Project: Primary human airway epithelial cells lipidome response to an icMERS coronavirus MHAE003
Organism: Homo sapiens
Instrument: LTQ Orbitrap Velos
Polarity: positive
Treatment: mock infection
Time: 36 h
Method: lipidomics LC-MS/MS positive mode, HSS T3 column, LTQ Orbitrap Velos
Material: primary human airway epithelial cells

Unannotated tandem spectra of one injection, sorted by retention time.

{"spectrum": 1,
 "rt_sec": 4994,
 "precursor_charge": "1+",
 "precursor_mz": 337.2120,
 "peak_list": {"179.1448": 120, "193.1564": 73, "207.2047": 66, "223.0997": 85, "235.2394": 63, "237.2509": 89, "238.1850": 122, "249.2948": 84, "277.2859": 303, "279.2178": 150, "280.3168": 74, "295.2768": 74, "319.2602": 999, "320.3156": 212}}

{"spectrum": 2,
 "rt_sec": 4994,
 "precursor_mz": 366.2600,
 "peak_list": {"117.1244": 172, "123.1174": 232, "127.8490": 183, "154.1200": 999, "201.8097": 181, "208.9360": 175, "226.2175": 171, "250.3091": 188, "254.0699": 237, "268.3006": 367, "303.1934": 199}}

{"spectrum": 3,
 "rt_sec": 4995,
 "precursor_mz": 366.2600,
 "peak_list": {"154.1520": 136, "240.2193": 70, "268.3114": 133, "292.3605": 96, "306.1887": 229, "307.2639": 83, "308.1853": 186, "309.2531": 109, "321.3728": 73, "322.2402": 75, "324.2957": 134, "331.2933": 86, "348.2372": 999, "349.2471": 471}}

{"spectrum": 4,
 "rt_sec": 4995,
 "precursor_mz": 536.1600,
 "peak_list": {"149.0448": 529, "167.0554": 211, "221.0840": 110, "223.0637": 97, "239.0950": 84, "281.0510": 567, "299.0616": 999, "320.9191": 130, "344.9763": 259, "358.8435": 107, "359.0284": 148, "415.0363": 325, "417.8570": 464, "476.8698": 260}}

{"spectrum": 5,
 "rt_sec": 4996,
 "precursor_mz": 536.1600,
 "peak_list": {"281.0352": 217, "476.0367": 43, "503.1753": 376, "517.6276": 57, "519.1389": 999}}

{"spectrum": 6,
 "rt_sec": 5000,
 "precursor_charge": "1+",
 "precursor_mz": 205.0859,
 "peak_list": {"121.0567": 139, "123.1253": 47, "133.0435": 171, "135.1110": 199, "146.1628": 192, "147.0888": 87, "149.0468": 999, "163.0672": 863, "163.9889": 176, "177.1768": 154, "188.2092": 429}}

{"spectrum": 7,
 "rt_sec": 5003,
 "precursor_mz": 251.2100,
 "peak_list": {"124.0944": 149, "139.1025": 116, "153.1299": 89, "154.1182": 999, "175.0884": 59, "179.1771": 175, "180.1861": 88, "191.1758": 119, "193.1200": 87, "194.1616": 348, "209.1320": 44, "233.1712": 292, "234.2087": 210}}

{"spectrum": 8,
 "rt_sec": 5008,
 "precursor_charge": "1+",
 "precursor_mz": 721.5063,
 "peak_list": {"184.0732": 999, "185.0765": 59}}

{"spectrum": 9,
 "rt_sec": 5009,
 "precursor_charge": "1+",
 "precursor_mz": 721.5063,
 "peak_list": {"184.0672": 388, "595.5250": 430, "597.6780": 468, "623.7430": 166, "636.3843": 317, "637.0913": 171, "660.9108": 235, "661.7245": 372, "663.4929": 165, "677.6127": 274, "685.7227": 212, "702.8907": 625, "703.7679": 999, "704.5889": 336}}

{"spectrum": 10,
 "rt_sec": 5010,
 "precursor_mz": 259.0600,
 "peak_list": {"156.0669": 86, "157.1254": 86, "162.1994": 999, "185.1941": 316, "198.1999": 277, "199.1810": 269, "200.1344": 212, "201.1554": 83, "202.2238": 85, "203.1252": 90, "217.1126": 110, "229.2495": 121, "241.2030": 447, "242.2338": 122}}

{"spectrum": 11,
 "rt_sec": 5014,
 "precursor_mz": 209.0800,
 "peak_list": {"149.0626": 775, "151.1237": 103, "167.0775": 474, "191.1021": 999}}

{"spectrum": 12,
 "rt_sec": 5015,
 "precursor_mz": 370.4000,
 "peak_list": {"133.1678": 179, "194.9990": 104, "227.2282": 139, "269.0079": 108, "282.1743": 135, "285.1369": 526, "310.2582": 575, "311.1899": 229, "312.1449": 295, "313.0854": 116, "327.2155": 119, "329.1465": 277, "353.3522": 999, "362.3759": 97}}

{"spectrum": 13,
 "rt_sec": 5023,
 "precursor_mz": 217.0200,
 "peak_list": {"98.9753": 8, "111.0442": 11, "114.0911": 17, "155.0700": 55, "156.1016": 8, "157.0967": 15, "157.9345": 35, "158.0123": 24, "158.9473": 65, "173.0806": 35, "175.1127": 10, "175.9850": 10, "199.1012": 9, "217.0178": 999}}

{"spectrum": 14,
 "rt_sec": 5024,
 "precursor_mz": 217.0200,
 "peak_list": {"135.1671": 80, "155.1183": 108, "156.1455": 76, "157.1267": 999, "158.0476": 389, "161.1218": 82, "173.0270": 316, "175.1631": 171, "175.9644": 149, "189.1396": 53, "199.2195": 392, "200.1994": 156}}

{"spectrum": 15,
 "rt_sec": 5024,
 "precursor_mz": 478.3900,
 "peak_list": {"102.1278": 47, "107.9672": 50, "167.9938": 49, "304.9044": 123, "322.9145": 305, "360.8387": 294, "418.8554": 102, "419.8522": 999}}

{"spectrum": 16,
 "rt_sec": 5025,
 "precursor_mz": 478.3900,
 "peak_list": {"393.1385": 189, "393.9682": 122, "418.2305": 258, "419.0002": 247, "419.7142": 122, "420.3828": 206, "433.4568": 166, "436.4295": 123, "442.5141": 110, "443.4766": 95, "450.4337": 111, "459.5310": 261, "460.4008": 999, "461.4572": 541}}

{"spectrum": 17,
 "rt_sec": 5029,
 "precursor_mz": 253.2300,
 "peak_list": {"138.1388": 464, "139.1501": 198, "141.1141": 147, "153.1425": 175, "154.1830": 252, "156.1419": 76, "178.1522": 168, "180.2060": 511, "181.1707": 984, "181.8545": 102, "195.1531": 74, "196.1998": 803, "211.0433": 134, "235.2333": 999}}

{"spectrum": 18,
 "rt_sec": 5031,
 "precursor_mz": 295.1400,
 "peak_list": {"137.1262": 66, "140.0691": 203, "178.2275": 76, "180.1900": 284, "181.2339": 223, "183.1856": 87, "195.2431": 146, "196.2032": 308, "220.2343": 89, "235.2584": 66, "237.1258": 111, "238.2397": 999, "277.2654": 699, "278.2696": 497}}

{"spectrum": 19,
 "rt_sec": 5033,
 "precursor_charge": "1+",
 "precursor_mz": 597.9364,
 "peak_list": {"469.4016": 120, "512.6052": 156, "513.4139": 164, "537.9229": 999, "539.5625": 226, "540.5223": 182, "551.5781": 123, "553.5505": 170, "557.0324": 117, "561.9656": 139, "563.3427": 181, "579.5200": 573, "580.5199": 812, "581.5533": 462}}

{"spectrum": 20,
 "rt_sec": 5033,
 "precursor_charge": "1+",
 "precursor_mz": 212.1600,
 "peak_list": {"98.0675": 86, "100.1231": 210, "113.1278": 197, "114.1473": 188, "126.0901": 517, "139.1428": 358, "140.0961": 654, "141.0346": 109, "152.1878": 483, "153.0684": 409, "154.1411": 999, "155.1060": 887, "170.1359": 230, "194.1285": 729}}

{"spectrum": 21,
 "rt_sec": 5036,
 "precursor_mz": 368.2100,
 "peak_list": {"132.1393": 999, "308.2989": 42, "350.3076": 129, "351.2867": 65}}

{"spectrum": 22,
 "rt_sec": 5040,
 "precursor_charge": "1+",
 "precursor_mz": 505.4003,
 "peak_list": {"283.0977": 131, "333.2152": 117, "420.1327": 173, "421.0961": 244, "445.3187": 173, "446.1932": 127, "447.2802": 307, "461.8895": 120, "463.2114": 148, "469.4656": 113, "487.4649": 999, "488.3900": 327, "489.2694": 89, "497.1982": 287}}

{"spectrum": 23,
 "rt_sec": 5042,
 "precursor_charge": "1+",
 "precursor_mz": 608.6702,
 "peak_list": {"296.3982": 205, "352.4839": 261, "590.8377": 999, "591.8381": 382}}

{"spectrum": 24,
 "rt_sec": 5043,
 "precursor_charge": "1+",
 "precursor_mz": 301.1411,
 "peak_list": {"157.0399": 175, "161.0813": 117, "199.1751": 245, "209.2340": 184, "215.2329": 179, "241.2164": 704, "242.1943": 308, "243.2549": 118, "244.2776": 189, "245.1574": 162, "255.3149": 176, "259.1714": 137, "283.2770": 999, "284.3007": 403}}

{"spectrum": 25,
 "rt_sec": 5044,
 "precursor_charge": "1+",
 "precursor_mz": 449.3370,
 "peak_list": {"95.0850": 448, "109.1019": 884, "123.1167": 844, "138.0005": 695, "152.1062": 354, "167.9661": 367, "179.0279": 999}}

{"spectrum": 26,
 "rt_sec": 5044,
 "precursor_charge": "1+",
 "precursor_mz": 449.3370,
 "peak_list": {"179.1859": 66, "309.3109": 73, "364.2104": 108, "365.2261": 72, "389.3376": 276, "390.2004": 101, "391.2777": 228, "392.3090": 84, "405.3183": 72, "413.3851": 90, "414.3310": 71, "431.3667": 999, "432.3873": 118, "433.2707": 109}}

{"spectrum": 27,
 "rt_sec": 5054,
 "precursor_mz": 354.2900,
 "peak_list": {"103.0632": 999, "118.0603": 349, "175.0720": 628, "336.3590": 97, "337.2202": 363}}

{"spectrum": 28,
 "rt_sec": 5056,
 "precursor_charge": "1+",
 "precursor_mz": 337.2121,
 "peak_list": {"125.1169": 61, "179.0766": 117, "238.2391": 89, "249.2022": 83, "253.1686": 55, "265.2444": 90, "277.2177": 275, "279.1971": 143, "280.2182": 114, "291.3352": 96, "295.1992": 109, "301.2749": 96, "319.2645": 999, "320.1395": 139}}

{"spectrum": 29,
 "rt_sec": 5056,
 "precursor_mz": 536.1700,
 "peak_list": {"149.0448": 382, "167.0553": 157, "221.0841": 102, "223.0635": 86, "281.0510": 518, "299.0616": 999, "320.9189": 103, "344.9763": 141, "359.0286": 166, "415.0361": 553, "417.8568": 325, "451.8626": 87, "476.8699": 698, "503.1071": 95}}

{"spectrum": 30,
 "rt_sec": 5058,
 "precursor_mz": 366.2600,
 "peak_list": {"154.1429": 224, "268.2177": 193, "281.1332": 181, "281.9393": 145, "306.2005": 375, "307.2117": 178, "308.2211": 295, "309.1623": 185, "320.2746": 139, "321.3528": 134, "324.1522": 129, "338.3888": 116, "348.3204": 999, "349.3192": 501}}

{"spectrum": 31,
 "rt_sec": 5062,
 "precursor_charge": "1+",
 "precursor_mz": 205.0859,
 "peak_list": {"70.0981": 43, "146.8865": 142, "149.0536": 999, "149.9360": 88, "162.0481": 42, "163.1811": 902, "164.0670": 366, "177.1190": 66, "187.1789": 563, "188.1820": 153, "195.1282": 47}}

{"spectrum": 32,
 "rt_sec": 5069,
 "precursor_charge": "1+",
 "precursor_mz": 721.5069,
 "peak_list": {"184.0949": 346, "552.1921": 167, "595.4896": 433, "597.5991": 168, "634.3784": 140, "636.3254": 294, "661.5673": 415, "662.2805": 197, "663.4977": 454, "677.4475": 231, "678.5443": 173, "702.9292": 492, "703.7789": 999, "704.7565": 490}}

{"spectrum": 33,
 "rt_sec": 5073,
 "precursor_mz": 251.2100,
 "peak_list": {"132.1522": 49, "133.1371": 44, "139.1152": 125, "153.1341": 108, "154.1068": 999, "175.0382": 43, "179.1540": 254, "180.1925": 73, "191.1583": 155, "193.1632": 137, "194.1213": 329, "195.0698": 53, "233.1494": 308, "234.2749": 197}}

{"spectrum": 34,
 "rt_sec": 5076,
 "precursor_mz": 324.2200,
 "peak_list": {"118.1455": 153, "180.2285": 103, "227.2643": 79, "239.1433": 147, "264.2763": 999, "265.2119": 130, "266.2616": 255, "279.1669": 599, "280.1299": 78, "281.2662": 132, "282.3362": 256, "305.3305": 157, "306.3246": 892, "307.3470": 510}}

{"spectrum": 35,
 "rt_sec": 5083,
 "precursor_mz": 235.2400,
 "peak_list": {"118.1341": 999, "132.1282": 60, "138.1237": 158, "175.0934": 53, "178.1862": 161, "193.0168": 104, "217.1842": 64}}

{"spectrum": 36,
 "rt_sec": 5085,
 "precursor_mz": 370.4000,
 "peak_list": {"227.0925": 41, "285.0987": 69, "295.1922": 45, "296.2341": 50, "310.2714": 82, "311.1476": 55, "312.1555": 46, "328.2556": 92, "329.1294": 74, "352.3872": 999, "353.3474": 284}}

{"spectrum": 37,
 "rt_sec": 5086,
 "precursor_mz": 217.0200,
 "peak_list": {"109.0360": 64, "114.1196": 82, "123.1253": 51, "155.1659": 131, "156.1851": 204, "157.1248": 999, "158.0490": 372, "159.1329": 163, "173.0882": 246, "176.0996": 236, "181.1536": 75, "199.2408": 595, "200.1804": 143}}

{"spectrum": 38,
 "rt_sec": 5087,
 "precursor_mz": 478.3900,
 "peak_list": {"393.2596": 221, "394.1030": 218, "415.4440": 79, "418.3219": 194, "419.2365": 196, "420.1703": 204, "421.1350": 170, "433.5110": 227, "442.3876": 106, "443.5232": 142, "459.7318": 218, "460.4953": 999, "461.4597": 587, "462.3738": 78}}

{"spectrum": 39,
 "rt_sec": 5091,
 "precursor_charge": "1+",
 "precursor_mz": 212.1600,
 "peak_list": {"100.0639": 224, "110.1036": 47, "112.1507": 46, "126.1091": 337, "140.1007": 719, "151.1098": 62, "152.2014": 421, "153.1364": 442, "154.1210": 999, "155.1820": 582, "156.0825": 58, "194.2312": 489, "195.1670": 206, "195.8522": 45}}

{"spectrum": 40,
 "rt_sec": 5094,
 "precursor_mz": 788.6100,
 "peak_list": {"183.9995": 999, "185.0652": 89, "524.9183": 57, "552.6456": 911, "553.5125": 78, "603.7094": 645, "703.3691": 74, "704.2278": 85, "728.6678": 242, "730.8641": 111, "745.2959": 60, "770.1417": 90, "770.9119": 222, "771.7592": 259}}

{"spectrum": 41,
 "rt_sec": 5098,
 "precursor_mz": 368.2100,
 "peak_list": {"132.1127": 999, "350.3223": 113, "351.3773": 72}}

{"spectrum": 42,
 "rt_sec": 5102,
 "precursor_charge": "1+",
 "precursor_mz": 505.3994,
 "peak_list": {"361.2928": 82, "417.3932": 91, "420.0753": 131, "421.0456": 103, "445.4503": 212, "446.5468": 78, "447.3208": 307, "448.2893": 86, "459.4282": 114, "463.5551": 78, "469.4496": 82, "487.4564": 999, "488.3878": 160, "497.0617": 327}}

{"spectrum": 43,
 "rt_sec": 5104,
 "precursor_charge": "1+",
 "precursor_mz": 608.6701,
 "peak_list": {"296.3751": 212, "352.4723": 257, "590.8123": 999, "591.8088": 392}}

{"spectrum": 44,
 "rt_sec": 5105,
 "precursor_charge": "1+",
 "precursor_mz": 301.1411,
 "peak_list": {"140.1261": 182, "141.0797": 118, "189.0273": 139, "241.2744": 235, "243.2064": 63, "244.2416": 394, "245.1657": 240, "258.2421": 77, "259.1779": 121, "260.0936": 112, "265.2348": 93, "283.1328": 999, "284.3435": 373, "291.7979": 141}}

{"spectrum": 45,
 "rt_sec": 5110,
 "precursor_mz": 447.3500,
 "peak_list": {"91.1286": 46, "109.1006": 76, "119.9942": 43, "128.0789": 54, "149.0232": 999, "160.1203": 51, "168.9908": 70, "183.1612": 63, "225.2231": 50, "235.1413": 106, "357.4115": 60, "361.0320": 99, "405.6583": 56}}

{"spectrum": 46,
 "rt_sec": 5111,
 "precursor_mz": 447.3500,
 "peak_list": {"99.1230": 215, "141.1113": 691, "149.0308": 76, "289.1216": 999, "307.2508": 338, "387.3823": 90, "389.2739": 89, "429.3533": 215, "430.3981": 72, "431.2058": 235}}

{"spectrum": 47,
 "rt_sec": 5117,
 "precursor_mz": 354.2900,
 "peak_list": {"103.0554": 999, "118.1083": 404, "175.0580": 606, "336.3611": 79, "337.2604": 324}}

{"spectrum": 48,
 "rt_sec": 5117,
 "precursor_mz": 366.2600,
 "peak_list": {"131.0489": 145, "138.9698": 133, "154.1201": 999, "268.2980": 211, "280.1207": 129, "281.1159": 317, "311.7596": 151, "348.1809": 200, "348.2073": 228}}

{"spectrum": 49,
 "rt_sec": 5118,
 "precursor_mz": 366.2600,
 "peak_list": {"154.1128": 332, "249.2003": 71, "252.1655": 74, "294.2505": 97, "306.2338": 159, "306.9659": 88, "308.2729": 203, "309.0880": 171, "323.0572": 99, "324.3750": 101, "331.3292": 116, "338.2453": 80, "348.3560": 999, "349.2339": 584}}

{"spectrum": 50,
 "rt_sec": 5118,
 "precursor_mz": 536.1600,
 "peak_list": {"149.0448": 389, "167.0554": 148, "221.0842": 88, "223.0633": 104, "281.0510": 543, "299.0616": 999, "320.9193": 126, "344.9761": 127, "359.0283": 169, "415.0363": 521, "417.8569": 333, "451.8617": 87, "476.8699": 708, "503.1064": 93}}

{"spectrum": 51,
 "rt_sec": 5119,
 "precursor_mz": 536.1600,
 "peak_list": {"281.0475": 240, "503.1641": 394, "517.5689": 54, "519.1589": 999}}

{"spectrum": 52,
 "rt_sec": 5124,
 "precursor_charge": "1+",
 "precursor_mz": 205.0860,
 "peak_list": {"93.0911": 41, "121.1362": 61, "123.1294": 125, "143.1167": 69, "147.0505": 105, "148.0436": 125, "149.0823": 795, "157.0599": 104, "161.1756": 47, "163.1668": 999, "164.0894": 167, "169.0606": 133, "187.1417": 229}}

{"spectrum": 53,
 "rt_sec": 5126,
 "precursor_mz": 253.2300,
 "peak_list": {"138.0921": 436, "139.1764": 182, "140.0798": 115, "141.0996": 98, "153.1401": 170, "154.1181": 342, "178.1698": 159, "180.1877": 358, "181.1791": 999, "195.1841": 107, "196.1158": 796, "211.0489": 122, "235.1976": 954, "236.1622": 357}}

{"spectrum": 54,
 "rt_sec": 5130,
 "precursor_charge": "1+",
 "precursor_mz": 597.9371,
 "peak_list": {"371.3142": 107, "425.5034": 106, "455.1130": 99, "509.5188": 159, "513.1516": 562, "537.3160": 371, "538.3420": 293, "540.1939": 402, "553.3682": 100, "554.5724": 249, "561.5697": 133, "579.5532": 715, "580.4841": 704, "581.5017": 999}}

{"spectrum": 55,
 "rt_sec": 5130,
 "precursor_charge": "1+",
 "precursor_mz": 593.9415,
 "peak_list": {"109.1010": 101, "133.0856": 113, "239.2373": 108, "267.2678": 229, "282.3155": 227, "295.3003": 153, "309.3254": 347, "310.3100": 999, "323.3298": 110, "327.3367": 501, "338.3781": 93, "352.3938": 207, "576.6530": 231, "577.1337": 302}}

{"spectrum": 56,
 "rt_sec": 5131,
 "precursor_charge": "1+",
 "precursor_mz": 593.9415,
 "peak_list": {"295.3368": 92, "309.3360": 575, "310.3083": 213, "327.3860": 99, "509.3284": 156, "533.7145": 339, "534.6517": 97, "535.4551": 70, "536.2898": 150, "575.5846": 499, "576.6680": 999, "577.4280": 218, "584.9869": 268, "585.7421": 273}}

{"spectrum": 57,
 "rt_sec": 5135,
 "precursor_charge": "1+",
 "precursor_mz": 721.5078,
 "peak_list": {"146.9824": 41, "184.0733": 999, "185.0773": 102, "469.1977": 67, "595.3358": 61}}

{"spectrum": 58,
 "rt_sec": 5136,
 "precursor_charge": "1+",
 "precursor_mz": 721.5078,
 "peak_list": {"184.1612": 243, "469.2991": 154, "595.5330": 449, "597.5776": 316, "636.2698": 184, "637.1855": 154, "661.1390": 213, "661.8379": 257, "663.4138": 404, "676.8967": 177, "686.1240": 140, "702.8988": 305, "703.6982": 999, "704.6938": 483}}

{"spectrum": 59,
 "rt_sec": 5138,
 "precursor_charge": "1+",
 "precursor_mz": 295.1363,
 "peak_list": {"140.1484": 159, "141.1157": 69, "178.1844": 128, "180.1743": 205, "181.1677": 187, "183.1889": 104, "195.1828": 106, "196.1823": 269, "223.2740": 44, "235.2477": 84, "237.1428": 135, "238.2165": 999, "277.2244": 668, "278.2407": 467}}

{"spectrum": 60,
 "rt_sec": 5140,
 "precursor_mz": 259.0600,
 "peak_list": {"129.0471": 128, "162.0945": 840, "174.1027": 174, "185.1468": 999, "200.2322": 254, "202.2423": 291, "213.2631": 194, "217.1898": 439, "218.0727": 128, "229.2060": 217, "231.2650": 141, "240.3008": 216, "241.2094": 849, "242.1844": 305}}
